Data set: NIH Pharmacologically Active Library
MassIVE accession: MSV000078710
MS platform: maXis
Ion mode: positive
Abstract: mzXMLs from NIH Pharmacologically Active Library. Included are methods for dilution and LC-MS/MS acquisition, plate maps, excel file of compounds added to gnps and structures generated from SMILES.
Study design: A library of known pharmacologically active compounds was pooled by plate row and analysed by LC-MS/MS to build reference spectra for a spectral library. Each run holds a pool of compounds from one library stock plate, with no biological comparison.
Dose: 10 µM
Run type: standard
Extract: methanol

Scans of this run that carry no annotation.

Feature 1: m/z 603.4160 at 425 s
155.013(61) / 177.226(77) / 197.121(84) / 293.102(75) / 296.136(63) / 323.762(59) / 345.161(61) / 383.128(57) / 461.209(57) / 518.000(71) / 547.988(100) / 555.613(59) / 557.369(75) / 565.457(66)

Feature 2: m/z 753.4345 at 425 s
94.064(26) / 99.045(18) / 196.052(19) / 301.144(18) / 495.275(20) / 685.431(100) / 686.425(48) / 692.336(24) / 703.425(18) / 709.388(28) / 709.816(22) / 710.371(36) / 711.377(62) / 751.424(18)

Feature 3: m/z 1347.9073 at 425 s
663.456(1) / 685.436(100) / 686.439(50) / 687.441(10) / 688.438(2) / 703.453(1)

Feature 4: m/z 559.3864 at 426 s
157.989(78) / 189.163(78) / 225.226(80) / 281.238(66) / 310.138(71) / 340.386(55) / 379.320(75) / 431.237(71) / 458.972(55) / 498.265(54) / 513.369(97) / 519.313(58) / 530.711(100) / 555.815(55)

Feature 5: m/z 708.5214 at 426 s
198.178(18) / 251.072(22) / 327.087(19) / 376.808(18) / 383.119(26) / 383.150(19) / 439.205(100) / 495.262(93) / 496.260(30) / 551.331(47) / 553.337(29) / 607.388(41) / 663.455(36) / 664.472(20)

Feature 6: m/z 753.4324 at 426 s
287.156(25) / 423.784(25) / 679.425(33) / 685.436(78) / 686.442(100) / 687.429(30) / 688.435(27) / 695.343(25) / 709.383(64) / 710.374(37) / 711.383(35) / 711.393(65) / 712.399(38) / 738.760(29)

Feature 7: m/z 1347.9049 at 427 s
607.392(1) / 685.435(100) / 686.438(40) / 687.443(14) / 688.442(2)

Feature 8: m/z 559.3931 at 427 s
123.118(74) / 158.089(60) / 184.898(84) / 188.119(51) / 209.084(50) / 241.995(68) / 311.166(50) / 327.119(100) / 387.202(53) / 407.168(56) / 452.345(54) / 469.314(59) / 519.374(78) / 538.469(59)

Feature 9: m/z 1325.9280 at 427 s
439.203(24) / 440.211(20) / 495.268(61) / 496.271(34) / 551.328(77) / 552.332(38) / 553.340(17) / 607.389(100) / 608.398(48) / 608.466(21) / 619.528(17) / 663.451(75) / 664.460(40) / 665.476(26)

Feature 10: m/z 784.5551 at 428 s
89.975(15) / 122.097(100) / 123.095(18) / 124.086(29) / 156.945(16) / 452.290(18) / 452.789(15) / 495.259(42) / 496.271(19) / 551.322(18) / 607.385(24) / 685.425(23) / 686.446(21) / 687.440(15)

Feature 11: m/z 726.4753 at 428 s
455.827(1) / 495.265(1) / 496.261(1) / 669.434(1) / 685.306(2) / 685.328(1) / 685.350(2) / 685.435(100) / 685.707(1) / 686.438(68) / 686.977(1) / 687.440(12) / 688.447(4) / 703.452(1)

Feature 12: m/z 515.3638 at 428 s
132.000(75) / 171.083(92) / 175.052(100) / 235.130(71) / 251.814(78) / 291.113(83) / 303.192(88) / 305.032(83) / 319.166(75) / 426.801(76) / 428.271(71) / 494.425(71) / 512.800(73) / 513.415(83)

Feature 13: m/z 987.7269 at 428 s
295.028(15) / 325.164(16) / 325.270(67) / 326.269(24) / 327.209(15) / 343.924(17) / 349.881(16) / 492.423(15) / 594.837(15) / 599.803(15) / 685.431(100) / 686.433(48) / 687.441(17) / 727.675(17)

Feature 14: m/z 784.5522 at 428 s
107.077(9) / 122.096(100) / 123.100(29) / 124.086(26) / 243.938(11) / 289.076(9) / 383.139(12) / 439.216(9) / 496.286(10) / 519.052(10) / 685.429(9) / 686.433(18) / 691.420(9) / 782.082(9)

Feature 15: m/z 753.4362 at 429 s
184.890(18) / 207.151(19) / 252.159(19) / 370.404(17) / 395.748(19) / 528.092(19) / 685.435(100) / 686.429(66) / 687.443(22) / 688.458(19) / 709.385(54) / 710.389(60) / 711.384(24) / 716.956(18)

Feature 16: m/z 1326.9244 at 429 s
323.991(15) / 439.205(17) / 495.264(91) / 496.267(42) / 551.326(90) / 552.332(22) / 553.335(13) / 607.385(100) / 608.392(48) / 663.452(78) / 664.451(39) / 665.450(23) / 685.430(14) / 687.479(18)

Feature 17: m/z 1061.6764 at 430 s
199.256(6) / 219.092(5) / 268.922(6) / 300.151(5) / 358.315(5) / 388.182(5) / 395.236(5) / 395.399(5) / 399.208(100) / 400.215(11) / 401.206(19) / 401.277(8) / 405.235(5) / 685.431(9)

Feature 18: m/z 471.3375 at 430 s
107.085(77) / 113.133(70) / 122.036(75) / 135.012(79) / 157.104(75) / 160.099(83) / 210.080(72) / 247.074(83) / 250.051(83) / 271.963(81) / 300.702(70) / 310.152(68) / 417.213(87) / 439.284(100)

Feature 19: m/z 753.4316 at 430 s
423.268(21) / 521.307(19) / 613.400(19) / 614.228(21) / 658.357(20) / 685.436(100) / 686.425(47) / 686.437(29) / 687.450(26) / 694.377(24) / 709.377(52) / 711.378(68) / 712.374(36) / 713.387(27)

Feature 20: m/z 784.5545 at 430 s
66.077(16) / 122.096(100) / 219.180(13) / 226.948(14) / 250.886(16) / 345.265(14) / 429.296(16) / 495.255(16) / 644.737(15) / 663.474(17) / 685.426(53) / 685.471(22) / 686.448(27) / 704.428(16)

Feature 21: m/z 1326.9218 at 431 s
227.022(12) / 439.206(41) / 495.268(98) / 496.272(34) / 497.264(17) / 551.331(50) / 552.322(24) / 553.345(14) / 607.388(100) / 608.385(29) / 609.385(16) / 663.453(90) / 664.452(45) / 685.432(13)

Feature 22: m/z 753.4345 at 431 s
285.210(13) / 351.711(14) / 427.228(13) / 562.582(15) / 685.429(100) / 686.444(29) / 687.440(21) / 702.427(14) / 709.379(33) / 710.380(41) / 711.351(24) / 711.382(37) / 712.387(31) / 749.507(13)

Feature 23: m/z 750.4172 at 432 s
145.116(20) / 307.107(22) / 343.138(20) / 377.021(20) / 414.226(20) / 457.314(20) / 645.070(21) / 685.433(100) / 693.349(42) / 708.972(20) / 709.387(86) / 710.384(41) / 711.368(59) / 712.378(41)

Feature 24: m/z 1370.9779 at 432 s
495.258(47) / 510.058(15) / 551.330(64) / 605.915(15) / 607.391(41) / 608.404(15) / 663.459(100) / 664.450(46) / 665.461(31) / 685.444(35) / 686.444(34) / 702.406(16) / 708.510(25) / 709.526(18)

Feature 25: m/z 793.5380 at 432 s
107.968(19) / 128.107(19) / 130.052(17) / 134.112(16) / 216.941(18) / 226.950(20) / 434.815(17) / 495.254(18) / 685.427(66) / 685.508(17) / 686.448(18) / 687.374(17) / 753.361(16) / 793.530(100)

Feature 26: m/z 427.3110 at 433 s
98.985(76) / 109.102(62) / 133.104(74) / 143.094(100) / 155.959(62) / 177.167(64) / 185.120(78) / 212.882(74) / 217.163(83) / 316.773(79) / 332.983(90) / 360.707(71) / 360.828(71) / 371.215(79)

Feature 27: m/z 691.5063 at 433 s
107.968(23) / 238.173(21) / 249.193(19) / 309.084(18) / 343.171(24) / 351.274(21) / 373.231(21) / 469.245(25) / 495.262(18) / 517.044(18) / 548.197(20) / 686.451(20) / 687.444(85) / 688.444(100)

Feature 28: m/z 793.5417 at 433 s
130.063(37) / 130.157(61) / 132.108(46) / 133.985(39) / 134.095(58) / 136.113(34) / 175.139(34) / 336.293(36) / 385.270(34) / 590.059(37) / 629.499(41) / 685.434(100) / 686.450(37) / 723.267(34)

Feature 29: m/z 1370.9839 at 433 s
495.263(32) / 551.323(49) / 552.338(32) / 607.385(60) / 608.388(51) / 609.406(30) / 663.450(100) / 664.458(45) / 665.475(22) / 685.447(28) / 686.426(20) / 708.516(32) / 709.512(31) / 710.514(27)

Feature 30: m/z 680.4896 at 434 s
327.079(16) / 383.138(34) / 384.143(11) / 439.202(98) / 440.205(32) / 495.263(100) / 496.267(36) / 551.325(53) / 552.327(21) / 607.388(35) / 608.394(21) / 609.398(8) / 663.445(14) / 664.452(9)

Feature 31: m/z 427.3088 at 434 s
106.074(79) / 109.102(96) / 150.121(98) / 184.885(68) / 194.847(100) / 195.097(75) / 203.089(64) / 227.241(74) / 236.062(79) / 272.196(74) / 340.125(100) / 370.234(60) / 385.266(72) / 403.214(64)

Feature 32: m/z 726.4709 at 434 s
383.141(1) / 496.262(1) / 685.434(100) / 686.437(49) / 687.441(12) / 688.445(2) / 703.428(1)

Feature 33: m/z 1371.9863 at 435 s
495.255(18) / 496.282(25) / 535.250(17) / 551.331(57) / 551.368(25) / 552.331(35) / 607.384(51) / 608.402(33) / 663.447(100) / 664.455(57) / 665.456(21) / 708.509(34) / 709.508(26) / 710.516(17)

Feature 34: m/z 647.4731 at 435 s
135.119(87) / 233.220(83) / 246.861(100) / 278.069(65) / 284.830(56) / 357.370(76) / 441.292(80) / 504.768(91) / 545.363(72) / 549.326(59) / 562.757(61) / 601.441(81) / 603.488(63) / 604.388(78)

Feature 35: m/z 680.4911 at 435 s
327.080(12) / 383.135(34) / 384.138(11) / 439.202(67) / 440.206(22) / 441.214(14) / 495.263(100) / 496.269(42) / 551.326(79) / 552.327(41) / 607.391(54) / 608.392(23) / 663.448(18) / 664.450(11)

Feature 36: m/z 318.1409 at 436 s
105.076(24) / 114.006(49) / 115.014(23) / 116.009(28) / 122.067(28) / 133.099(39) / 141.021(100) / 142.035(23) / 143.016(25) / 148.109(24) / 150.121(24) / 161.091(24) / 199.180(23) / 231.107(26)

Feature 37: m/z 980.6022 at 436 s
70.940(18) / 90.917(19) / 141.021(39) / 148.116(19) / 178.121(100) / 179.121(24) / 252.882(18) / 318.136(84) / 320.131(28) / 607.389(21) / 685.426(23) / 686.428(19) / 977.701(21) / 978.735(22)

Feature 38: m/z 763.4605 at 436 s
102.127(17) / 178.933(19) / 308.741(21) / 434.238(18) / 464.844(19) / 495.263(48) / 551.313(26) / 609.890(19) / 664.380(17) / 666.259(16) / 681.464(21) / 685.431(100) / 686.439(52) / 761.483(17)

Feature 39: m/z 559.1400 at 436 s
115.076(78) / 225.071(81) / 253.075(94) / 268.179(81) / 287.156(76) / 370.062(93) / 394.224(83) / 471.334(81) / 505.309(89) / 527.981(85) / 556.331(100) / 557.340(78) / 557.446(78) / 559.132(85)

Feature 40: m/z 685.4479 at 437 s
440.204(100) / 441.204(87) / 497.276(78)

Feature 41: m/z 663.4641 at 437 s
251.046(6) / 327.077(25) / 383.139(49) / 384.141(9) / 439.201(61) / 440.208(23) / 495.263(100) / 496.267(30) / 497.266(8) / 551.327(50) / 552.328(18) / 607.388(19) / 608.390(9) / 661.447(7)

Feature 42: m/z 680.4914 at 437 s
327.077(30) / 383.141(65) / 384.143(13) / 439.199(81) / 440.207(37) / 495.264(100) / 496.266(29) / 497.270(16) / 551.325(69) / 552.330(29) / 607.388(49) / 608.392(24) / 663.453(16) / 664.448(13)

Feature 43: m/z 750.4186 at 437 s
430.468(35) / 641.894(25) / 647.414(30) / 685.433(100) / 686.424(37) / 687.452(31) / 691.406(25) / 693.349(50) / 694.324(31) / 709.376(88) / 710.381(68) / 711.385(83) / 712.353(33) / 712.394(41)

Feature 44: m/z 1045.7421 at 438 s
383.138(11) / 383.277(100) / 384.277(16) / 385.363(11) / 386.176(20) / 387.276(12) / 495.268(21) / 551.334(26) / 607.374(16) / 608.388(14) / 663.447(17) / 685.429(29) / 686.440(13) / 692.921(12)

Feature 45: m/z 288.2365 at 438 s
151.907(10) / 174.095(12) / 190.120(10) / 216.258(14) / 230.148(10) / 231.162(11) / 245.163(10) / 246.126(10) / 247.114(10) / 256.164(11) / 258.189(32) / 263.155(16) / 272.200(100) / 273.206(53)

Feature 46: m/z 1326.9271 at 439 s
439.207(15) / 440.208(8) / 495.264(61) / 496.266(32) / 497.270(7) / 551.324(89) / 552.330(52) / 553.336(11) / 607.391(83) / 608.395(29) / 609.394(11) / 663.450(100) / 664.456(44) / 665.461(17)

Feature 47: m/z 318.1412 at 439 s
45.019(18) / 77.941(23) / 114.011(41) / 116.009(18) / 131.050(19) / 133.107(16) / 141.020(100) / 143.016(20) / 144.028(17) / 161.101(20) / 178.114(14) / 189.147(21) / 190.158(15) / 232.115(20)

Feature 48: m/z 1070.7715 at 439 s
131.071(14) / 221.177(41) / 250.180(46) / 251.177(16) / 266.174(14) / 358.299(21) / 405.305(12) / 406.306(12) / 406.405(12) / 407.300(18) / 495.256(20) / 685.431(100) / 686.436(46) / 687.435(15)

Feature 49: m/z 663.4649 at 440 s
147.117(6) / 251.048(8) / 327.077(30) / 328.083(7) / 383.141(75) / 384.144(19) / 439.203(87) / 440.204(28) / 441.210(8) / 495.265(100) / 496.268(33) / 551.328(40) / 552.330(16) / 607.387(12)

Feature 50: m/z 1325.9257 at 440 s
383.137(4) / 439.201(22) / 495.265(95) / 496.269(33) / 497.276(8) / 551.328(91) / 552.333(31) / 553.331(7) / 607.388(88) / 608.394(38) / 609.400(8) / 663.452(100) / 664.455(48) / 665.462(15)

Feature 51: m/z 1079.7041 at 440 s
277.830(10) / 413.302(11) / 416.251(9) / 417.238(96) / 418.238(22) / 419.274(11) / 420.355(19) / 421.358(9) / 423.184(9) / 551.304(12) / 685.433(100) / 686.427(42) / 687.442(18) / 954.564(10)

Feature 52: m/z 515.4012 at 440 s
123.114(100) / 143.009(90) / 178.173(80) / 190.881(82) / 210.066(86) / 222.122(88) / 239.238(82) / 257.249(100) / 276.263(88) / 281.862(80) / 295.784(96) / 354.895(92) / 399.952(100) / 429.259(80)

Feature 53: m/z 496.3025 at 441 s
100.135(68) / 119.088(84) / 130.948(71) / 199.135(60) / 233.799(100) / 284.247(73) / 285.739(90) / 294.946(85) / 338.414(68) / 341.246(60) / 351.376(85) / 442.159(71) / 450.920(92) / 456.218(68)

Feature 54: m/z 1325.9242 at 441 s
439.206(20) / 495.265(62) / 496.270(26) / 551.327(91) / 552.324(24) / 553.344(7) / 573.680(5) / 607.389(71) / 608.394(31) / 609.390(9) / 663.451(100) / 664.456(30) / 665.456(11) / 685.420(6)

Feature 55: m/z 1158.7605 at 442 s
495.573(3) / 496.294(100) / 496.369(4) / 497.236(4) / 497.297(37) / 498.301(8) / 499.344(3) / 502.143(3) / 532.024(3) / 552.317(3) / 685.436(74) / 686.441(45) / 687.441(9) / 688.443(3)

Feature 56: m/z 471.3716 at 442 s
72.903(20) / 146.120(24) / 182.089(20) / 213.129(20) / 250.061(100) / 251.061(37) / 264.774(22) / 272.124(20) / 287.744(20) / 306.123(55) / 351.734(18) / 354.655(21) / 362.189(92) / 468.457(20)

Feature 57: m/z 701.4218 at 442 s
294.888(50) / 371.243(49) / 398.298(48) / 399.212(47) / 496.276(40) / 511.422(48) / 531.734(48) / 543.753(48) / 552.340(50) / 682.893(41) / 685.457(100) / 685.514(52) / 699.409(40) / 699.488(48)

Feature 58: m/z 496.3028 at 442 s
184.882(96) / 185.898(71) / 204.177(75) / 225.771(67) / 255.116(100) / 258.823(77) / 264.072(75) / 312.805(69) / 318.781(90) / 328.073(73) / 397.793(87) / 476.317(92) / 493.302(75) / 494.566(90)

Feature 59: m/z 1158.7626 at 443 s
73.912(6) / 226.953(7) / 246.767(5) / 258.202(5) / 269.171(5) / 351.685(5) / 359.258(5) / 496.294(100) / 497.293(30) / 685.434(74) / 686.436(37) / 686.761(5) / 687.450(20) / 703.452(8)

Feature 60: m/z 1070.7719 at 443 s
60.968(5) / 178.120(5) / 200.150(4) / 220.165(8) / 221.174(13) / 222.182(6) / 248.162(5) / 250.178(17) / 251.184(5) / 266.175(7) / 413.316(5) / 685.435(100) / 686.439(37) / 687.439(9)

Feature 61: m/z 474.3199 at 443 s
171.117(22) / 174.032(21) / 204.083(20) / 249.014(26) / 250.060(63) / 261.159(20) / 301.165(24) / 306.128(58) / 351.398(22) / 362.188(100) / 363.193(38) / 459.254(23) / 471.367(35) / 472.307(20)

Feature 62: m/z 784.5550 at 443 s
107.077(13) / 122.097(100) / 123.096(12) / 123.138(8) / 124.090(19) / 363.150(7) / 428.666(9) / 452.279(8) / 495.260(9) / 496.266(15) / 553.359(7) / 608.394(10) / 685.429(20) / 686.444(14)

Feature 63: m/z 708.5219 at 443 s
327.078(17) / 383.133(32) / 439.204(61) / 440.196(16) / 495.265(100) / 496.266(24) / 497.261(20) / 551.326(35) / 552.335(27) / 607.392(18) / 608.386(29) / 663.449(24) / 664.453(17) / 665.439(18)

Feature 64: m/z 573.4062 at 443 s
185.128(61) / 191.186(66) / 193.176(86) / 214.955(68) / 220.178(60) / 283.258(69) / 295.715(58) / 343.289(68) / 387.206(58) / 407.225(63) / 439.201(61) / 502.428(60) / 520.404(65) / 571.750(100)

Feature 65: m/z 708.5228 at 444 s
175.131(10) / 383.144(28) / 384.138(12) / 439.204(80) / 495.265(100) / 496.273(25) / 497.276(10) / 551.322(59) / 552.334(11) / 607.385(45) / 608.396(12) / 664.458(11) / 688.469(10) / 706.511(11)

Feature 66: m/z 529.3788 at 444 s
184.901(73) / 187.149(65) / 231.137(70) / 247.744(62) / 281.732(72) / 285.863(87) / 300.826(73) / 335.027(68) / 339.919(75) / 363.275(67) / 491.354(68) / 520.867(100) / 525.843(85) / 527.417(80)

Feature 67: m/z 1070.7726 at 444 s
222.178(12) / 237.167(14) / 248.135(12) / 250.182(25) / 265.996(12) / 280.801(14) / 408.338(15) / 412.345(14) / 413.213(13) / 413.257(15) / 685.434(100) / 685.935(14) / 686.434(59) / 687.443(15)

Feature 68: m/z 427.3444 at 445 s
165.163(79) / 184.890(79) / 197.132(73) / 240.103(86) / 271.222(80) / 278.122(80) / 291.282(87) / 321.702(79) / 328.156(71) / 338.168(93) / 379.424(66) / 389.347(82) / 390.141(66) / 406.088(100)

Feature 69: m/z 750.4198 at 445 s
273.074(9) / 587.717(10) / 685.432(46) / 686.432(20) / 691.899(14) / 693.332(22) / 695.354(16) / 705.342(12) / 709.378(100) / 710.386(35) / 711.379(51) / 712.363(14) / 712.371(10) / 713.384(15)

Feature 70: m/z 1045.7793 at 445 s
383.222(38) / 383.310(100) / 384.224(19) / 384.318(37) / 385.309(9) / 387.276(10) / 495.265(13) / 607.389(18) / 664.432(9) / 685.433(33) / 686.444(23) / 687.405(10) / 687.443(18) / 691.412(13)

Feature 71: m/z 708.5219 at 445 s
383.139(28) / 384.140(17) / 439.199(73) / 440.192(29) / 440.219(15) / 495.263(100) / 496.266(34) / 497.279(19) / 551.324(40) / 552.327(41) / 607.384(36) / 608.389(21) / 687.454(28) / 687.494(22)

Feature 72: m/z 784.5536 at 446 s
106.070(9) / 122.096(100) / 123.096(37) / 124.086(31) / 439.210(12) / 452.302(13) / 452.806(14) / 453.302(8) / 495.258(12) / 496.257(15) / 551.341(14) / 663.435(10) / 685.435(26) / 686.445(14)

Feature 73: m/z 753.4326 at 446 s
379.324(15) / 495.281(14) / 665.351(15) / 670.711(14) / 685.435(100) / 686.423(37) / 687.448(22) / 693.351(15) / 695.354(17) / 709.388(66) / 710.381(31) / 711.386(82) / 712.375(27) / 750.480(14)

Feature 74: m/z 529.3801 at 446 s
95.084(94) / 115.022(81) / 136.013(85) / 191.178(74) / 223.120(80) / 262.048(72) / 266.165(81) / 269.213(91) / 295.185(80) / 307.368(93) / 350.249(78) / 475.353(74) / 526.346(78) / 527.831(100)

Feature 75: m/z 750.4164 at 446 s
383.133(21) / 419.302(14) / 524.694(18) / 647.459(14) / 653.301(17) / 674.387(14) / 685.429(96) / 693.352(28) / 694.354(14) / 709.380(100) / 710.378(16) / 711.384(57) / 712.380(42) / 713.393(18)

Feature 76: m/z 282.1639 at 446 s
87.089(23) / 105.076(22) / 107.056(23) / 108.055(18) / 116.969(18) / 120.054(51) / 143.088(18) / 149.023(22) / 154.066(19) / 174.852(21) / 176.107(24) / 197.118(21) / 213.871(28) / 226.097(100)

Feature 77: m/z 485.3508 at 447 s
162.917(70) / 176.091(59) / 269.164(61) / 314.288(64) / 315.209(70) / 336.103(73) / 339.230(58) / 352.678(61) / 369.121(81) / 396.706(58) / 396.908(75) / 404.254(61) / 448.117(100) / 483.356(61)

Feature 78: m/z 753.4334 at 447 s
94.065(26) / 495.261(22) / 639.261(15) / 685.435(100) / 686.432(88) / 687.433(18) / 691.938(13) / 693.365(14) / 695.360(19) / 709.369(47) / 710.392(38) / 711.381(95) / 712.382(31) / 713.416(14)

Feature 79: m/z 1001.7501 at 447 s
336.143(9) / 338.256(9) / 339.285(100) / 340.284(8) / 341.269(10) / 495.259(15) / 496.272(12) / 551.316(11) / 607.391(11) / 608.388(11) / 663.448(11) / 664.459(11) / 685.428(24) / 686.437(10)

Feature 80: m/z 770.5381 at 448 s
108.081(100) / 109.077(26) / 109.102(14) / 155.083(22) / 194.989(15) / 223.244(15) / 319.208(15) / 475.201(16) / 551.344(15) / 669.356(19) / 670.371(18) / 685.434(26) / 686.450(17) / 699.302(15)

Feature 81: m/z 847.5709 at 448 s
135.103(19) / 148.114(20) / 155.820(24) / 170.004(20) / 185.114(100) / 186.118(35) / 187.138(25) / 188.002(25) / 189.114(20) / 189.141(22) / 663.320(19) / 685.439(52) / 686.437(33) / 704.338(19)

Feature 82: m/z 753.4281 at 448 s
117.094(12) / 331.152(13) / 685.431(100) / 686.434(38) / 691.914(14) / 692.413(15) / 693.336(25) / 694.330(19) / 709.376(66) / 710.375(38) / 711.373(49) / 712.379(27) / 749.552(13) / 750.515(13)

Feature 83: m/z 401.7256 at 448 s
91.069(31) / 191.144(100) / 209.098(30) / 210.037(29) / 216.998(33) / 224.004(29) / 248.057(47) / 257.030(31) / 263.887(30) / 289.095(31) / 342.012(47) / 352.674(34) / 353.662(31) / 355.213(28)

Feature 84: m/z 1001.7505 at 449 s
334.175(8) / 339.283(100) / 340.293(29) / 341.267(22) / 439.203(9) / 495.267(17) / 496.258(11) / 497.272(8) / 551.326(20) / 552.317(11) / 607.390(24) / 685.436(19) / 686.435(15) / 687.451(10)

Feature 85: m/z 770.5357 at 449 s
103.133(29) / 108.018(31) / 108.081(70) / 109.079(30) / 437.775(34) / 439.260(29) / 663.454(47) / 683.274(30) / 685.429(100) / 686.409(53) / 686.441(41) / 701.372(29) / 728.376(53) / 766.514(39)

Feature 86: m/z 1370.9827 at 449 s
495.257(38) / 497.261(9) / 549.424(9) / 551.332(34) / 552.326(14) / 607.387(44) / 608.393(19) / 609.405(11) / 663.455(100) / 664.458(36) / 665.465(18) / 708.510(20) / 709.509(14) / 711.369(10)

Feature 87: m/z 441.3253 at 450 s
109.115(13) / 147.120(22) / 191.144(25) / 271.104(22) / 280.074(32) / 281.926(16) / 339.656(15) / 346.161(14) / 352.679(100) / 353.182(50) / 353.673(28) / 354.692(14) / 403.206(16) / 438.242(14)

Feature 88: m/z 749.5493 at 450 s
331.137(14) / 655.314(13) / 656.314(14) / 685.433(78) / 686.424(14) / 693.349(24) / 694.354(20) / 696.362(17) / 709.376(100) / 709.469(14) / 710.380(69) / 711.384(36) / 712.382(34) / 749.542(82)

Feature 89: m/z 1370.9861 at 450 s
376.816(10) / 439.199(11) / 495.266(26) / 496.264(11) / 551.329(65) / 552.344(23) / 607.392(50) / 657.331(10) / 663.451(100) / 664.462(48) / 685.409(11) / 708.507(52) / 709.381(10) / 709.510(28)

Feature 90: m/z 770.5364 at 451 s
108.081(100) / 109.073(55) / 233.993(22) / 322.692(23) / 439.217(24) / 513.377(23) / 551.310(31) / 558.070(22) / 583.888(26) / 598.405(26) / 685.424(36) / 685.431(39) / 686.440(61) / 727.326(28)

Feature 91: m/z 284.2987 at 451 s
102.092(74) / 111.080(74) / 115.961(53) / 116.114(55) / 130.125(51) / 185.120(64) / 186.132(53) / 196.123(67) / 197.124(58) / 198.137(63) / 210.127(100) / 226.145(51) / 228.172(53) / 242.233(70)
